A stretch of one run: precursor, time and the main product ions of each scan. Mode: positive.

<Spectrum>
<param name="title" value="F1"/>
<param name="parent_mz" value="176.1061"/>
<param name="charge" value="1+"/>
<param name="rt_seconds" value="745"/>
<mass_to_charge>82.0533 93.0453 94.0532 95.0610 108.0687 134.0715 135.0793 153.0898 176.1059</mass_to_charge>
<y>5 4 15 3 4 45 100 3 41</y>
</Spectrum>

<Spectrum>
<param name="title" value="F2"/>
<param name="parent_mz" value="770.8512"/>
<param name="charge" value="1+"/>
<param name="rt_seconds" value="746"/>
<mass_to_charge>90.9773 158.9643 226.9518 294.9391 362.9266 430.9138</mass_to_charge>
<y>33 51 100 6 20 10</y>
</Spectrum>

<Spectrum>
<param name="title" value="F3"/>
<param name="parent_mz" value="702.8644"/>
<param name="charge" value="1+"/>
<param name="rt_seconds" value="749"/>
<mass_to_charge>90.9773 158.9644 226.9518 294.9388 362.9270 430.9136</mass_to_charge>
<y>37 53 100 6 20 5</y>
</Spectrum>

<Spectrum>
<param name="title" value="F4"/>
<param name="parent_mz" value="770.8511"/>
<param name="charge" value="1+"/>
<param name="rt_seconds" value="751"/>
<mass_to_charge>90.9773 158.9643 226.9518 294.9387 362.9267 430.9138</mass_to_charge>
<y>32 48 100 6 22 11</y>
</Spectrum>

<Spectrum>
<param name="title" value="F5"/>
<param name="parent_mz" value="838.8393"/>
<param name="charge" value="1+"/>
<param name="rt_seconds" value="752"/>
<mass_to_charge>90.9773 158.9643 226.9517 294.9384 362.9267 430.9146</mass_to_charge>
<y>31 47 100 6 24 21</y>
</Spectrum>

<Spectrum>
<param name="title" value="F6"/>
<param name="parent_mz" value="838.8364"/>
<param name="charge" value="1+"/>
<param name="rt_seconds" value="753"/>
<mass_to_charge>90.9772 158.9643 226.9518 294.9395 362.9267 430.9138</mass_to_charge>
<y>25 45 100 5 24 20</y>
</Spectrum>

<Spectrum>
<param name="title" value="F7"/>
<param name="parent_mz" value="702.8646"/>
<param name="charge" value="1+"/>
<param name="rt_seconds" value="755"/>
<mass_to_charge>90.9773 158.9643 226.9517 294.9401 362.9264 430.9136</mass_to_charge>
<y>37 53 100 6 20 5</y>
</Spectrum>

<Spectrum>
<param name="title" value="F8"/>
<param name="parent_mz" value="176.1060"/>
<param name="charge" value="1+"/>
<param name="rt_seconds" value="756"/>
<mass_to_charge>82.0532 93.0453 94.0532 95.0609 108.0687 134.0715 135.0793 153.0898 176.1059</mass_to_charge>
<y>6 4 15 3 4 47 100 4 41</y>
</Spectrum>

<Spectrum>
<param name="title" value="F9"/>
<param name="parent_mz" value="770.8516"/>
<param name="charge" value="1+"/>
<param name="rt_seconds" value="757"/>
<mass_to_charge>90.9773 158.9643 226.9518 294.9394 362.9268 430.9136</mass_to_charge>
<y>30 45 100 5 19 11</y>
</Spectrum>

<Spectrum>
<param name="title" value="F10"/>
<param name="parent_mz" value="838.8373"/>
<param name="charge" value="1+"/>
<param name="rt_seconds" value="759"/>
<mass_to_charge>90.9773 158.9643 226.9517 294.9387 362.9265 430.9149</mass_to_charge>
<y>29 47 100 8 26 19</y>
</Spectrum>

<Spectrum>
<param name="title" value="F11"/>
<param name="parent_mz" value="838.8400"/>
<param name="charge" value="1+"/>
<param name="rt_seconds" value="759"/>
<mass_to_charge>90.9772 158.9644 226.9518 294.9386 362.9266 430.9142</mass_to_charge>
<y>28 46 100 7 25 22</y>
</Spectrum>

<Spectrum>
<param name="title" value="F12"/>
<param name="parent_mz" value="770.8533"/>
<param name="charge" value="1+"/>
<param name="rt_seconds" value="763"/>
<mass_to_charge>90.9773 158.9643 226.9518 294.9385 362.9267 430.9141</mass_to_charge>
<y>38 49 100 5 22 10</y>
</Spectrum>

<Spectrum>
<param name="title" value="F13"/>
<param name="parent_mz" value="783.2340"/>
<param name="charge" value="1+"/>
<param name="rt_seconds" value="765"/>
<mass_to_charge>90.9772 142.9387 158.9648 164.9208 226.9518 232.9082 300.8960 647.2566</mass_to_charge>
<y>9 14 4 100 4 60 12 3</y>
</Spectrum>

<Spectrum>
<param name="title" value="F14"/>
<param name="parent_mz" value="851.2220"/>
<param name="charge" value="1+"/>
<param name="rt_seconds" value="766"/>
<mass_to_charge>90.9772 142.9387 158.9643 164.9208 226.9518 232.9081 300.8953 368.8842 647.2554</mass_to_charge>
<y>8 11 7 100 5 71 33 14 5</y>
</Spectrum>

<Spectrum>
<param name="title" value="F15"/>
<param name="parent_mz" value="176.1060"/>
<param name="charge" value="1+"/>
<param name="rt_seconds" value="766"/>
<mass_to_charge>82.0533 93.0454 94.0532 95.0610 108.0687 134.0716 135.0794 153.0898 176.1060</mass_to_charge>
<y>6 5 15 4 4 46 100 4 40</y>
</Spectrum>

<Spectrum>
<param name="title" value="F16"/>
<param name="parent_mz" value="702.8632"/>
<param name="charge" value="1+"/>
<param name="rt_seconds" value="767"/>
<mass_to_charge>90.9773 158.9644 226.9518 294.9396 362.9268 430.9131</mass_to_charge>
<y>39 52 100 5 18 6</y>
</Spectrum>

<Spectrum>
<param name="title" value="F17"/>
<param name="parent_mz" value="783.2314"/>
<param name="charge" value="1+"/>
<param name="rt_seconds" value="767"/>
<mass_to_charge>90.9773 142.9387 158.9639 164.9208 226.9519 232.9082 300.8942 647.2552</mass_to_charge>
<y>9 14 6 100 5 62 11 3</y>
</Spectrum>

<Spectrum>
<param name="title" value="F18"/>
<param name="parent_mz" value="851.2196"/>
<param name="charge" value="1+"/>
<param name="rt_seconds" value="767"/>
<mass_to_charge>90.9773 142.9388 158.9645 164.9208 226.9520 232.9082 300.8954 368.8842 647.2584</mass_to_charge>
<y>6 11 7 100 5 81 40 14 7</y>
</Spectrum>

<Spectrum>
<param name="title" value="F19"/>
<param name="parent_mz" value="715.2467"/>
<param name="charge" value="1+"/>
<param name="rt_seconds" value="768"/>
<mass_to_charge>142.9388 164.9208 232.9082 300.8959</mass_to_charge>
<y>16 100 50 7</y>
</Spectrum>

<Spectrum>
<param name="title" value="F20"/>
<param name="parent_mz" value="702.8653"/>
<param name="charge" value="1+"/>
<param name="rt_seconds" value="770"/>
<mass_to_charge>90.9773 158.9644 226.9518 294.9387 362.9268 430.9140 634.4457</mass_to_charge>
<y>40 52 100 5 19 5 3</y>
</Spectrum>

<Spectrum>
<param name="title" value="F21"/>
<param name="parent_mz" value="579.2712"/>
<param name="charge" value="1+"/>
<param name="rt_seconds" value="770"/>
<mass_to_charge>142.9389 164.9209</mass_to_charge>
<y>20 100</y>
</Spectrum>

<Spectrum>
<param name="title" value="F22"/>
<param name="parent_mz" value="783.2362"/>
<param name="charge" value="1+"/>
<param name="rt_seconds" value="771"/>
<mass_to_charge>90.9773 142.9388 158.9641 164.9208 226.9521 232.9082 300.8953</mass_to_charge>
<y>8 14 5 100 4 69 14</y>
</Spectrum>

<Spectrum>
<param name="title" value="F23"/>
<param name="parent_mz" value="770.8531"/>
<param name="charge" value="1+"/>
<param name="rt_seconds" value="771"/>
<mass_to_charge>90.9773 158.9643 226.9518 294.9396 362.9260 430.9146 634.4426</mass_to_charge>
<y>34 50 100 7 22 11 4</y>
</Spectrum>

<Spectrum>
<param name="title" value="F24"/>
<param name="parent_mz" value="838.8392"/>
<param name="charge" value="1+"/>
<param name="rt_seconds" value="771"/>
<mass_to_charge>90.9773 158.9643 226.9518 294.9398 362.9268 430.9137 634.4418</mass_to_charge>
<y>28 42 100 6 23 16 4</y>
</Spectrum>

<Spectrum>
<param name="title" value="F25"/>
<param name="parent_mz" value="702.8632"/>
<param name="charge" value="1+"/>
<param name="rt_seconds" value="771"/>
<mass_to_charge>90.9773 158.9643 226.9518 294.9396 362.9268 430.9150 634.4471</mass_to_charge>
<y>41 54 100 6 20 5 4</y>
</Spectrum>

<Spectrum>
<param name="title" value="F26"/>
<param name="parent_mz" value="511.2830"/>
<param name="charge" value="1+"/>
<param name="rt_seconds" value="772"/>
<mass_to_charge>81.0705 95.0861 121.1010 142.9388 245.8610 353.6693 387.3578 405.3717 469.4162</mass_to_charge>
<y>5 8 4 100 5 6 7 20 6</y>
</Spectrum>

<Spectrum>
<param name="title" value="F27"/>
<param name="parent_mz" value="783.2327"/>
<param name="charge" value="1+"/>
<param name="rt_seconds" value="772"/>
<mass_to_charge>90.9773 142.9389 158.9644 164.9209 226.9525 232.9083 300.8961 647.2548</mass_to_charge>
<y>9 15 6 100 4 67 13 3</y>
</Spectrum>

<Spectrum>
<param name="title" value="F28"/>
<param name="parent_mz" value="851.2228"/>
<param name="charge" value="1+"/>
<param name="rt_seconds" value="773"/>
<mass_to_charge>90.9772 142.9388 158.9642 164.9208 226.9523 232.9082 300.8955 368.8836 647.2568</mass_to_charge>
<y>9 13 6 100 5 80 36 14 9</y>
</Spectrum>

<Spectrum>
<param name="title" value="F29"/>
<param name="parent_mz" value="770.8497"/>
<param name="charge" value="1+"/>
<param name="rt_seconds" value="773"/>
<mass_to_charge>90.9773 158.9644 226.9518 294.9389 362.9270 430.9142 634.4431</mass_to_charge>
<y>33 45 100 6 22 9 3</y>
</Spectrum>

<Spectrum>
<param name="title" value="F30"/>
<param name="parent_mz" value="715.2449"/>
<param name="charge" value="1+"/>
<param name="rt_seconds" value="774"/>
<mass_to_charge>142.9389 164.9208 232.9082 300.8958</mass_to_charge>
<y>15 100 54 7</y>
</Spectrum>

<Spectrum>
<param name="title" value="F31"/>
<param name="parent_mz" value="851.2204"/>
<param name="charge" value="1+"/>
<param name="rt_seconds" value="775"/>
<mass_to_charge>90.9772 142.9389 158.9642 164.9209 226.9522 232.9082 300.8956 368.8822 436.8722 647.2598</mass_to_charge>
<y>7 12 5 100 4 72 29 13 4 6</y>
</Spectrum>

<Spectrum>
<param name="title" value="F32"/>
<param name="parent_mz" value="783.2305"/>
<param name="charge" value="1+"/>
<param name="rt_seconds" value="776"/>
<mass_to_charge>90.9773 142.9387 158.9642 164.9207 226.9519 232.9081 300.8957</mass_to_charge>
<y>9 14 6 100 4 62 15</y>
</Spectrum>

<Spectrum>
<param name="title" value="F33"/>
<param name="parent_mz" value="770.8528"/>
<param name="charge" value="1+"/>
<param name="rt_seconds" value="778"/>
<mass_to_charge>90.9773 158.9643 226.9518 294.9388 362.9264 430.9146</mass_to_charge>
<y>33 46 100 6 20 10</y>
</Spectrum>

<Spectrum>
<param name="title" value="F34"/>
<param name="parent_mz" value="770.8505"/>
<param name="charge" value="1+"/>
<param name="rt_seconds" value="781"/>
<mass_to_charge>90.9773 158.9643 226.9518 294.9390 362.9267 430.9142</mass_to_charge>
<y>36 49 100 6 27 10</y>
</Spectrum>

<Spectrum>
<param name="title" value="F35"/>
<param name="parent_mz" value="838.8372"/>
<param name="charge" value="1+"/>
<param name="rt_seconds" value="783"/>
<mass_to_charge>90.9772 158.9643 226.9517 294.9401 362.9264 430.9141</mass_to_charge>
<y>27 45 100 6 25 19</y>
</Spectrum>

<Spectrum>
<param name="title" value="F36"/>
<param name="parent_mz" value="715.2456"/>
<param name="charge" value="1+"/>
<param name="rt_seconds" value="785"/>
<mass_to_charge>142.9391 164.9208 232.9083 300.8965</mass_to_charge>
<y>14 100 54 8</y>
</Spectrum>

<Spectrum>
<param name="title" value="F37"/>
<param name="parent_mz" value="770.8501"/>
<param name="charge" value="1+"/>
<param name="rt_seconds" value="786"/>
<mass_to_charge>90.9773 158.9643 226.9517 294.9383 362.9266 430.9140</mass_to_charge>
<y>35 54 100 6 24 10</y>
</Spectrum>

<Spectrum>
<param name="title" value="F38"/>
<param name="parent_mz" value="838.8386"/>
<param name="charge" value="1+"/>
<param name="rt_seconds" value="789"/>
<mass_to_charge>90.9773 158.9644 226.9518 294.9389 362.9267 430.9142</mass_to_charge>
<y>28 46 100 6 25 19</y>
</Spectrum>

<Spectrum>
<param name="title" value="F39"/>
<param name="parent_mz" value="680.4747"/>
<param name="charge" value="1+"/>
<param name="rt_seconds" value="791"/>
<mass_to_charge>327.0776 383.1413 439.2038 495.2664 551.3291 607.3916 663.4546</mass_to_charge>
<y>12 29 56 100 51 52 31</y>
</Spectrum>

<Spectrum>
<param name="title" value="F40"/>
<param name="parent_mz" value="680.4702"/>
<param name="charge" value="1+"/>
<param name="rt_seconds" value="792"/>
<mass_to_charge>327.0785 383.1412 439.2039 495.2667 551.3296 607.3923 663.4547</mass_to_charge>
<y>9 29 53 100 49 51 29</y>
</Spectrum>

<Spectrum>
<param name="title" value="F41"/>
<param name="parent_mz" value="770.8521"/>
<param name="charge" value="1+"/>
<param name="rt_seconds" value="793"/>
<mass_to_charge>90.9773 158.9643 226.9518 294.9393 362.9267 430.9149</mass_to_charge>
<y>36 51 100 6 24 10</y>
</Spectrum>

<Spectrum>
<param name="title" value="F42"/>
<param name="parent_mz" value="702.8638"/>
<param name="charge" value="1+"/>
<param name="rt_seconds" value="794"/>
<mass_to_charge>90.9773 158.9644 226.9519 294.9394 362.9268 430.9143</mass_to_charge>
<y>39 52 100 6 19 5</y>
</Spectrum>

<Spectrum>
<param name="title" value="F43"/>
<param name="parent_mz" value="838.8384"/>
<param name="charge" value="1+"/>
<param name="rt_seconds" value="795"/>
<mass_to_charge>90.9773 158.9644 226.9518 294.9393 362.9268 430.9140</mass_to_charge>
<y>27 45 100 6 25 19</y>
</Spectrum>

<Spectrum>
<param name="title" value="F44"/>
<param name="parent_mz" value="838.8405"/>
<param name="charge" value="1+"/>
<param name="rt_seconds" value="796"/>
<mass_to_charge>90.9773 158.9644 226.9518 294.9387 362.9268 430.9147</mass_to_charge>
<y>27 43 100 6 27 20</y>
</Spectrum>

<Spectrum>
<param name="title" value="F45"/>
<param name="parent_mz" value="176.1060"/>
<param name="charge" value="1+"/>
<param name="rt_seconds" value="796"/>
<mass_to_charge>82.0532 93.0453 94.0532 95.0610 108.0688 134.0716 135.0793 153.0898 176.1059</mass_to_charge>
<y>5 5 15 3 4 45 100 3 40</y>
</Spectrum>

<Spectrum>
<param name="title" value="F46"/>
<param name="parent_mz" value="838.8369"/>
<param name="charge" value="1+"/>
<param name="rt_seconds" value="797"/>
<mass_to_charge>90.9773 158.9643 226.9518 294.9391 362.9265 430.9138</mass_to_charge>
<y>30 47 100 7 26 21</y>
</Spectrum>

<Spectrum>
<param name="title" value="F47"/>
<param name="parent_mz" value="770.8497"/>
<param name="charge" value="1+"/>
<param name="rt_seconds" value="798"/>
<mass_to_charge>90.9773 158.9644 226.9518 294.9395 362.9265 430.9143</mass_to_charge>
<y>37 51 100 6 23 12</y>
</Spectrum>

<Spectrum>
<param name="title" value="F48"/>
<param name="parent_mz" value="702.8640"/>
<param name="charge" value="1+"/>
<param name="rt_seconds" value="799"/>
<mass_to_charge>90.9773 158.9643 226.9518 294.9391 362.9267 430.9149</mass_to_charge>
<y>39 52 100 7 20 5</y>
</Spectrum>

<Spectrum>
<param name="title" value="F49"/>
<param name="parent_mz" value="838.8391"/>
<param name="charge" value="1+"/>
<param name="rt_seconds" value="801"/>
<mass_to_charge>90.9773 158.9643 226.9518 294.9392 362.9265 430.9143</mass_to_charge>
<y>26 45 100 5 25 19</y>
</Spectrum>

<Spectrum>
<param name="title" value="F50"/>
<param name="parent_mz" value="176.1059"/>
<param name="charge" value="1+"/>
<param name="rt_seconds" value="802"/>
<mass_to_charge>82.0532 93.0453 94.0532 95.0609 108.0687 134.0715 135.0793 153.0898 176.1059</mass_to_charge>
<y>6 4 15 3 4 44 100 4 40</y>
</Spectrum>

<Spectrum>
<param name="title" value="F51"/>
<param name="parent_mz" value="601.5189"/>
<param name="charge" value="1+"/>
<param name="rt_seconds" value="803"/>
<mass_to_charge>91.9245 209.1146 326.2169 436.4509 459.3818 560.5020 601.5177</mass_to_charge>
<y>2 22 2 2 10 38 100</y>
</Spectrum>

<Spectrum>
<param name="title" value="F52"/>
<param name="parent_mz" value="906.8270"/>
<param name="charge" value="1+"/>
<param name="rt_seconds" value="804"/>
<mass_to_charge>90.9773 158.9644 226.9518 294.9404 362.9268 430.9145 498.9039</mass_to_charge>
<y>27 43 100 5 26 22 4</y>
</Spectrum>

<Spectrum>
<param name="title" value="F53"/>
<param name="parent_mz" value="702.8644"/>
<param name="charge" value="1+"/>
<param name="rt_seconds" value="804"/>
<mass_to_charge>90.9773 158.9643 226.9518 294.9392 362.9265 430.9140</mass_to_charge>
<y>39 50 100 6 19 5</y>
</Spectrum>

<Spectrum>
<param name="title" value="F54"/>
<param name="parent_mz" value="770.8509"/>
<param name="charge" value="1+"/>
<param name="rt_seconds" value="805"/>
<mass_to_charge>90.9773 158.9643 226.9517 294.9395 362.9266 430.9143</mass_to_charge>
<y>38 54 100 6 22 11</y>
</Spectrum>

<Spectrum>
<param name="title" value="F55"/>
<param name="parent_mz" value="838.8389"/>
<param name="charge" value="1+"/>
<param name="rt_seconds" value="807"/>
<mass_to_charge>90.9773 158.9643 226.9518 294.9394 362.9267 430.9141</mass_to_charge>
<y>27 47 100 5 26 21</y>
</Spectrum>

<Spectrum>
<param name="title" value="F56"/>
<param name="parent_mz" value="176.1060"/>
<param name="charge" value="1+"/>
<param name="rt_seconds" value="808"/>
<mass_to_charge>82.0533 93.0453 94.0532 95.0610 108.0687 134.0716 135.0793 153.0899 176.1059</mass_to_charge>
<y>5 4 15 4 4 46 100 3 40</y>
</Spectrum>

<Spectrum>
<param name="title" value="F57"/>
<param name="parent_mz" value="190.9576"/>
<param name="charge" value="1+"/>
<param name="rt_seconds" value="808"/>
<mass_to_charge>108.9047 149.0823 149.9310 150.1024 167.9416</mass_to_charge>
<y>100 6 58 4 12</y>
</Spectrum>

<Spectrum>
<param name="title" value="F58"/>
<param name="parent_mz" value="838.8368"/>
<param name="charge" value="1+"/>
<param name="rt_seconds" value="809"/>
<mass_to_charge>90.9773 158.9643 226.9518 294.9395 362.9266 430.9145</mass_to_charge>
<y>30 47 100 6 25 20</y>
</Spectrum>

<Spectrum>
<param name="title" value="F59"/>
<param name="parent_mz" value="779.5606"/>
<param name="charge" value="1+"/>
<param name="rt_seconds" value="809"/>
<mass_to_charge>95.0865 158.9629 210.9052 309.2619 321.7816 445.9771 492.3462 497.3067 523.3219 779.5645</mass_to_charge>
<y>5 4 3 4 3 4 3 17 18 100</y>
</Spectrum>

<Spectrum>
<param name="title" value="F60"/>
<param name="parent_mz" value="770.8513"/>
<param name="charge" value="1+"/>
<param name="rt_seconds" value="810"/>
<mass_to_charge>90.9773 158.9644 226.9518 294.9391 362.9266 430.9149</mass_to_charge>
<y>35 50 100 5 22 11</y>
</Spectrum>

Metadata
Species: Mus musculus
Instrument: Q Exactive
Method: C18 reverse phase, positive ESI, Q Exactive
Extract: methanol-water (4:1)
Health: healthy
Material: feces
Treatment: iron-deficient diet
Time: day 96
Project: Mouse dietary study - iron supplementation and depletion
